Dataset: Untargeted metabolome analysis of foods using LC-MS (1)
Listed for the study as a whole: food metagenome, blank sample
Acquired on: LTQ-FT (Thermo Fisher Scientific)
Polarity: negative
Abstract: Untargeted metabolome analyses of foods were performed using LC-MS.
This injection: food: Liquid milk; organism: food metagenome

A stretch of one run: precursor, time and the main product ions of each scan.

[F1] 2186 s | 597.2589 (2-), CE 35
mz	norm. int.
470.8354	2
492.9059	4
509.9194	4
515.1026	4
558.5333	30
567.0104	2
575.5369	100
580.5417	42
588.5732	4
609.2798	4

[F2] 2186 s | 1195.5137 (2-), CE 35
mz	norm. int.
739.3964	12
1118.6289	7
1152.5316	100
1153.5472	40
1162.5818	7
1163.8979	10
1164.6733	8
1178.5270	17
1179.7651	14
1180.6580	8

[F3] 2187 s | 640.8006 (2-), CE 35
mz	norm. int.
548.2244	18
554.2576	41
567.7443	25
576.7103	100
577.5772	18
620.1537	18
623.6451	24
632.2933	79
633.0546	51
1136.6343	13

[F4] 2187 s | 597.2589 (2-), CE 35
mz	norm. int.
510.0362	3
515.0286	5
558.5478	28
559.4033	5
566.3182	4
575.5775	100
576.4244	11
580.4888	56
581.4399	5
588.4296	6

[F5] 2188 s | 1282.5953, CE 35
mz	norm. int.
737.3088	20
866.4543	11
1108.5173	24
1135.7327	19
1136.6455	19
1153.5751	43
1232.8329	35
1247.5984	32
1264.7535	43
1265.6383	100

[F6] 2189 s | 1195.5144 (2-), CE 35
mz	norm. int.
610.4158	8
738.5083	8
739.4058	13
1152.4841	100
1153.4902	53
1164.6124	16
1171.4302	7
1178.4917	17
1179.5217	12
1180.3777	27

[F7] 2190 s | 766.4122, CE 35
mz	norm. int.
237.1991	7
241.0310	12
281.1427	100
427.2000	43
479.4284	21
522.7747	16
523.3759	42
651.4085	43
722.3871	6
748.4354	10

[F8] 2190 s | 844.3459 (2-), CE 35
mz	norm. int.
568.3512	5
752.5072	2
777.8925	3
786.5328	32
787.4647	2
795.4553	100
796.0784	16
826.3047	2
1022.4577	7
1591.7102	2

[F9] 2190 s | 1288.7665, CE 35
mz	norm. int.
506.4191	1
930.6965	10
947.7875	3
1048.6963	5
1078.6569	4
1127.7330	2
1157.7764	3
1240.8242	4
1258.7670	100
1270.7883	12

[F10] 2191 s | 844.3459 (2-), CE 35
mz	norm. int.
551.5080	2
568.4885	5
709.3116	1
752.3850	2
786.7908	18
787.6824	2
795.6667	100
796.5560	2
1022.4260	6
1039.4034	2

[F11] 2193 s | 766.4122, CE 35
mz	norm. int.
237.3018	6
241.1489	11
281.1532	100
394.2004	7
427.3063	47
479.4324	18
523.2384	77
651.3340	48
722.2575	6
748.5927	8

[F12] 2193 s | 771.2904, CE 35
mz	norm. int.
290.1390	15
410.2613	29
493.2652	30
511.2393	100
595.3511	26
613.3612	41
655.4709	11
748.7549	19
749.4836	12
753.4258	15
